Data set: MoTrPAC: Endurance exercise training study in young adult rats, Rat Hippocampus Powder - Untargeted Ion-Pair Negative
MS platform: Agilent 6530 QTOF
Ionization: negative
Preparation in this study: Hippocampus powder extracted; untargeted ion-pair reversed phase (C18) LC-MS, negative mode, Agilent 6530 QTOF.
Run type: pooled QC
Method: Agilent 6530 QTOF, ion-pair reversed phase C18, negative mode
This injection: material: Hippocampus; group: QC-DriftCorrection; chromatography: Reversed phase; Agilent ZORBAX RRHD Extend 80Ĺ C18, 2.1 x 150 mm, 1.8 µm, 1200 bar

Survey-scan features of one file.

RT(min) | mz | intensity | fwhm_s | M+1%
15.52 | 599.321 | 4.8e4 | 6 | 31
15.52 | 640.347 | 1.1e4 | 7 | 35
15.52 | 684.298 | 1.0e4 | 6 | 38
15.55 | 436.283 | 1.7e4 | 7 | -
15.55 | 521.261 | 6.6e3 | 7 | 17
15.57 | 473.283 | 5.5e4 | 5 | 28
15.57 | 824.583 | 7.2e3 | 6 | 54
15.57 | 798.566 | 6.4e3 | 7 | 53
15.58 | 303.234 | 5.1e5 | 6 | 24
15.58 | 388.211 | 7.1e4 | 7 | 21
15.58 | 629.455 | 6.9e4 | 6 | 44
15.58 | 607.473 | 5.1e4 | 6 | 49
15.58 | 385.236 | 3.5e4 | 8 | 26
15.58 | 470.214 | 8.6e3 | 8 | 28
15.58 | 714.433 | 8.1e3 | 6 | 61
15.58 | 467.240 | 7.9e3 | 6 | 29
15.58 | 473.189 | 7.6e3 | 7 | 25
15.60 | 524.300 | 1.6e4 | 7 | 34
15.60 | 390.267 | 6.4e3 | 5 | 19
15.65 | 462.299 | 1.1e5 | 7 | 25
15.65 | 547.277 | 3.1e4 | 7 | 25
15.65 | 605.455 | 2.1e4 | 4 | 43
15.65 | 632.255 | 1.9e4 | 8 | 32
15.65 | 717.232 | 1.8e4 | 8 | 26
15.65 | 802.209 | 1.5e4 | 8 | 26
15.67 | 364.211 | 2.6e4 | 8 | 25
15.67 | 972.164 | 9.9e3 | 9 | 32
15.67 | 1057.143 | 7.6e3 | 8 | 31
15.67 | 571.337 | 6.3e3 | 8 | 42
15.67 | 1142.120 | 6.0e3 | 9 | 36
15.68 | 279.233 | 2.1e5 | 6 | 20
15.68 | 559.473 | 2.3e4 | 6 | 37
15.68 | 581.455 | 2.1e4 | 6 | 39
15.68 | 361.236 | 2.0e4 | 7 | 26
15.68 | 887.187 | 1.1e4 | 8 | 32
15.73 | 329.249 | 1.5e4 | 6 | 23
15.77 | 543.342 | 6.0e3 | 10 | 40
15.80 | 582.378 | 7.8e3 | 8 | -
15.82 | 585.352 | 2.3e4 | 9 | 30
15.85 | 1166.696 | 8.0e3 | 18 | 13
15.87 | 911.764 | 9.7e3 | 17 | -
15.87 | 1081.719 | 9.3e3 | 18 | 11
15.87 | 826.787 | 9.2e3 | 19 | -
15.88 | 741.809 | 1.0e4 | 19 | -
15.88 | 996.742 | 9.5e3 | 18 | -
15.90 | 656.831 | 8.5e3 | 22 | -
15.93 | 305.249 | 6.7e3 | 6 | 30
15.93 | 571.854 | 6.2e3 | 22 | -
15.95 | 650.265 | 1.0e4 | 7 | 30
15.95 | 735.242 | 8.5e3 | 6 | 31
15.95 | 820.221 | 6.9e3 | 6 | 39
15.95 | 990.175 | 6.1e3 | 6 | 39
15.97 | 480.310 | 4.8e4 | 7 | 27
15.97 | 565.288 | 1.4e4 | 7 | 29
16.02 | 585.352 | 2.3e5 | 10 | 27
16.02 | 582.378 | 8.7e4 | 8 | 30
16.02 | 670.330 | 3.9e4 | 10 | 33
16.02 | 840.284 | 3.1e4 | 11 | 35
16.02 | 1108.716 | 1.1e4 | 7 | 63
16.03 | 755.307 | 2.4e4 | 10 | 30
16.03 | 1095.217 | 1.4e4 | 12 | 35
16.03 | 1180.194 | 1.1e4 | 12 | 36
16.03 | 1193.691 | 7.1e3 | 8 | 61
16.03 | 667.355 | 6.3e3 | 9 | 34
16.05 | 778.597 | 2.7e4 | 7 | 45
16.05 | 925.262 | 2.3e4 | 11 | 34
16.07 | 255.233 | 2.8e5 | 7 | 17
16.07 | 511.473 | 4.8e4 | 7 | 39
16.07 | 533.455 | 2.3e4 | 7 | 32
16.07 | 340.210 | 2.2e4 | 8 | 24
16.07 | 337.236 | 1.9e4 | 8 | 24
16.07 | 1010.239 | 1.7e4 | 12 | -
16.12 | 611.367 | 8.2e3 | 9 | 39
16.15 | 537.489 | 8.4e3 | 6 | 36
16.15 | 559.471 | 6.0e3 | 5 | 35
16.18 | 363.252 | 2.2e4 | 8 | 23
16.18 | 331.264 | 2.2e4 | 7 | 24
16.20 | 281.249 | 3.4e5 | 7 | 20
16.20 | 563.504 | 5.3e4 | 7 | 41
16.20 | 366.226 | 3.1e4 | 8 | 19
16.22 | 585.486 | 2.7e4 | 7 | 40
16.22 | 429.210 | 1.0e4 | 10 | 36
16.22 | 648.469 | 6.1e3 | 8 | 50
16.22 | 448.230 | 6.0e3 | 8 | 29
16.23 | 426.235 | 6.1e3 | 11 | 33
16.28 | 464.315 | 2.0e4 | 8 | 26
16.30 | 549.292 | 6.0e3 | 7 | -
16.38 | 1166.696 | 7.8e3 | 36 | -
16.40 | 911.764 | 9.3e3 | 44 | 9
16.43 | 741.809 | 9.9e3 | 48 | -
16.45 | 1081.718 | 8.4e3 | 42 | -
16.45 | 470.261 | 6.5e3 | 9 | 33
16.45 | 307.264 | 6.3e3 | 8 | 25
16.47 | 996.741 | 8.6e3 | 46 | -
16.50 | 982.991 | 1.1e5 | 9 | 19
16.50 | 980.016 | 3.6e4 | 9 | 23
16.55 | 978.595 | 2.0e4 | 7 | 60
16.55 | 1062.020 | 9.7e3 | 11 | 118
16.57 | 915.599 | 7.7e3 | 7 | 68
17.03 | 283.265 | 2.0e5 | 9 | 20
17.03 | 567.536 | 3.0e4 | 8 | 47
17.03 | 368.242 | 2.0e4 | 10 | 26
17.03 | 428.251 | 2.0e4 | 12 | 36
17.03 | 589.518 | 1.8e4 | 8 | 38
17.03 | 652.502 | 1.5e4 | 9 | 53
17.03 | 425.276 | 1.2e4 | 11 | 42
17.03 | 951.896 | 1.1e4 | 12 | 78
17.03 | 649.526 | 9.5e3 | 9 | 67
17.05 | 431.226 | 2.7e4 | 10 | 35
17.05 | 365.268 | 1.6e4 | 9 | 24
17.05 | 510.254 | 7.3e3 | 13 | 40
17.08 | 797.490 | 6.9e3 | 11 | 73
17.08 | 574.239 | 6.6e3 | 15 | -
17.11 | 916.474 | 1.0e4 | 10 | 108
17.13 | 309.280 | 1.4e4 | 8 | 21
17.13 | 573.238 | 1.2e4 | 17 | -
17.23 | 1074.018 | 1.5e4 | 11 | 107
17.23 | 1084.033 | 1.2e4 | 10 | 115
17.23 | 1116.509 | 7.4e3 | 11 | 95
17.25 | 1063.027 | 3.7e4 | 8 | 112
